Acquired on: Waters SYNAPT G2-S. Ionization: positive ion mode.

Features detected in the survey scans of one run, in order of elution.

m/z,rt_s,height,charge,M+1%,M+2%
421.231,1397,2.7e2,-,-,-
852.120,1397,2.7e2,-,-,-
876.130,1397,2.3e2,-,-,-
320.235,1397,3.9e2,-,-,-
584.463,1397,2.8e2,1,37,-
875.149,1397,4.1e2,-,-,-
570.448,1397,3.3e2,-,-,-
825.143,1397,2.9e2,-,-,-
837.120,1397,2.1e2,-,-,-
888.113,1398,2.6e2,-,-,-
431.304,1398,2.6e2,-,-,-
526.421,1398,2.5e2,-,-,-
556.431,1398,2.6e2,-,-,-
279.275,1398,3.5e2,-,-,-
881.123,1398,3.2e2,-,-,-
889.130,1398,2.6e2,-,-,-
876.153,1398,2.3e2,-,-,-
308.706,1398,3.0e2,-,-,-
600.456,1398,2.1e2,-,-,-
337.281,1399,4.0e2,-,-,-
195.119,1399,2.1e2,-,-,-
888.166,1399,4.2e2,-,-,-
342.719,1399,2.4e2,-,-,-
532.748,1399,2.4e2,-,-,-
881.622,1399,2.2e2,-,-,-
345.180,1399,2.1e2,-,-,-
837.130,1399,3.2e2,-,-,-
895.117,1399,3.2e2,-,-,-
305.888,1399,2.8e2,-,-,-
482.394,1399,2.7e2,-,-,-
139.122,1399,2.1e2,-,-,-
496.410,1400,4.0e2,-,-,-
279.272,1400,3.3e2,-,-,-
876.138,1400,3.3e2,-,-,-
559.317,1400,3.1e2,-,-,-
386.741,1400,2.7e2,-,-,-
533.251,1400,2.6e2,-,-,-
505.309,1400,2.5e2,-,-,-
881.111,1400,2.4e2,-,-,-
540.438,1400,4.2e2,-,-,-
896.113,1400,3.0e2,-,-,-
343.219,1400,2.2e2,-,-,-
335.338,1400,3.8e2,-,-,-
290.882,1400,3.5e2,-,-,-
452.384,1400,2.5e2,-,-,-
299.336,1400,2.4e2,-,-,-
290.885,1400,3.7e2,-,-,-
840.157,1400,3.0e2,-,-,-
855.182,1400,2.8e2,-,-,-
912.087,1400,2.1e2,1,75,-
856.170,1401,2.4e2,-,-,-
898.612,1401,2.1e2,-,-,-
895.220,1401,2.4e2,-,-,-
342.714,1401,2.1e2,-,-,-
305.888,1401,2.7e2,-,-,-
270.311,1402,2.5e2,-,-,-
898.107,1402,2.1e2,-,-,-
922.210,1402,2.1e2,-,-,-
315.210,1402,2.6e2,-,-,-
910.093,1402,3.3e2,1,90,76
702.525,1402,2.4e2,-,-,-
291.220,1402,2.2e2,-,-,-
325.352,1402,2.6e2,-,-,-
876.152,1402,2.4e2,-,-,-
556.432,1402,2.3e2,-,-,-
492.271,1402,2.2e2,-,-,-
351.896,1403,3.1e2,-,-,-
461.267,1403,2.7e2,-,-,-
881.124,1403,2.6e2,-,-,-
240.229,1403,2.3e2,-,-,-
810.108,1403,2.3e2,-,-,-
504.317,1405,3.6e2,-,-,-
925.102,1405,3.2e2,-,-,-
462.550,1405,3.2e2,-,-,-
320.570,1406,3.8e2,-,-,-
891.119,1406,3.5e2,-,-,-
751.220,1406,2.8e2,-,-,-
658.500,1407,2.3e2,1,56,-
387.244,1407,2.1e2,-,-,-
892.111,1407,3.6e2,-,-,-
896.120,1407,2.8e2,-,-,-
444.343,1407,2.1e2,-,-,-
129.101,1407,3.1e2,-,-,-
911.082,1407,2.9e2,-,-,-
898.120,1407,2.6e2,-,-,-
559.321,1407,2.9e2,-,-,-
909.102,1407,2.2e2,-,-,-
387.238,1407,2.1e2,-,-,-
308.703,1408,3.1e2,-,-,-
889.160,1408,2.9e2,-,-,-
428.029,1408,2.7e2,-,-,-
445.557,1408,3.4e2,-,-,-
309.321,1408,2.8e2,-,-,-
855.155,1408,2.6e2,-,-,-
331.711,1408,3.5e2,-,-,-
504.417,1408,3.3e2,-,-,-
658.495,1408,3.0e2,-,-,-
346.326,1408,2.6e2,-,-,-
455.543,1408,2.9e2,-,-,-
305.301,1408,2.3e2,-,-,-
889.141,1408,3.9e2,-,-,-
875.124,1408,3.3e2,-,-,-
614.474,1408,3.2e2,-,-,-
922.201,1408,3.1e2,-,-,-
369.235,1409,2.6e2,-,-,-
761.497,1409,2.2e2,-,-,-
291.217,1409,3.6e2,-,-,-
892.120,1409,2.9e2,-,-,-
895.230,1409,2.8e2,-,-,-
761.504,1410,2.4e2,-,-,-
866.186,1410,4.0e2,-,-,-
768.117,1410,3.2e2,-,-,-
922.210,1410,3.7e2,-,-,-
338.356,1410,3.0e2,-,-,-
305.297,1410,2.5e2,-,-,-
910.130,1410,2.3e2,-,-,-
482.396,1410,2.3e2,-,-,-
315.210,1411,2.8e2,-,-,-
461.269,1411,2.8e2,-,-,-
810.108,1411,2.7e2,-,-,-
543.305,1411,2.4e2,-,-,-
280.278,1411,2.3e2,-,-,-
431.304,1411,2.2e2,-,-,-
322.550,1411,2.4e2,-,-,-
342.717,1411,2.2e2,-,-,-
504.419,1411,2.6e2,-,-,-
932.157,1411,2.3e2,-,-,-
305.887,1411,3.2e2,-,-,-
584.462,1411,2.5e2,-,-,-
477.253,1411,2.4e2,-,-,-
351.896,1412,2.2e2,-,-,-
171.146,1412,2.5e2,-,-,-
948.575,1412,2.1e2,-,-,-
331.204,1412,4.3e2,-,-,-
335.335,1412,3.6e2,-,-,-
320.569,1412,2.8e2,-,-,-
644.480,1412,2.3e2,-,-,-
890.124,1413,4.0e2,-,-,-
896.227,1413,3.5e2,-,-,-
335.273,1413,2.9e2,-,-,-
240.229,1413,2.7e2,-,-,-
732.532,1413,2.6e2,-,-,-
342.713,1413,2.6e2,-,-,-
270.312,1413,2.8e2,-,-,-
840.157,1413,3.1e2,-,-,-
825.137,1413,2.7e2,-,-,-
280.278,1413,2.3e2,-,-,-
532.751,1413,3.5e2,-,-,-
891.105,1413,2.2e2,-,-,-
536.157,1414,2.2e2,-,-,-
559.319,1414,3.1e2,-,-,-
401.285,1414,2.3e2,-,-,-
305.297,1414,2.2e2,-,-,-
331.206,1414,3.7e2,-,-,-
768.117,1415,3.8e2,-,-,-
860.138,1415,2.6e2,-,-,-
889.147,1415,2.4e2,-,-,-
761.508,1415,2.5e2,-,-,-
852.125,1416,2.4e2,-,-,-
401.278,1416,2.1e2,-,-,-
837.138,1416,4.2e2,-,-,-
125.106,1416,2.3e2,-,-,-
198.157,1416,2.3e2,-,-,-
338.959,1416,2.1e2,-,-,-
570.448,1416,4.0e2,-,-,-
503.421,1416,3.4e2,-,-,-
379.299,1416,2.9e2,-,-,-
860.124,1416,2.6e2,-,-,-
351.898,1417,4.3e2,-,-,-
305.887,1417,2.7e2,-,-,-
251.244,1417,2.1e2,-,-,-
291.218,1418,3.2e2,-,-,-
466.579,1418,2.9e2,-,-,-
513.234,1418,2.8e2,-,-,-
688.509,1418,2.6e2,-,-,-
653.391,1418,2.1e2,-,-,-
533.255,1418,2.1e2,-,-,-
314.877,1418,3.1e2,-,-,-
504.419,1418,2.3e2,-,-,-
386.739,1419,2.2e2,-,-,-
917.198,1420,3.8e2,-,-,-
338.963,1420,2.5e2,-,-,-
897.205,1421,3.5e2,-,-,-
504.417,1421,3.0e2,-,-,-
890.123,1421,2.2e2,-,-,-
867.178,1421,2.1e2,-,-,-
331.207,1421,3.5e2,-,-,-
338.355,1422,2.9e2,-,-,-
837.137,1422,2.5e2,-,-,-
924.101,1422,2.4e2,-,-,-
888.162,1422,3.5e2,-,-,-
461.267,1422,2.8e2,-,-,-
270.311,1422,2.4e2,-,-,-
644.483,1422,2.5e2,-,-,-
854.174,1422,4.4e2,-,-,-
352.233,1422,3.6e2,-,-,-
351.897,1422,2.3e2,-,-,-
308.703,1423,2.3e2,-,-,-
839.160,1423,4.2e2,-,-,-
851.160,1423,3.3e2,-,-,-
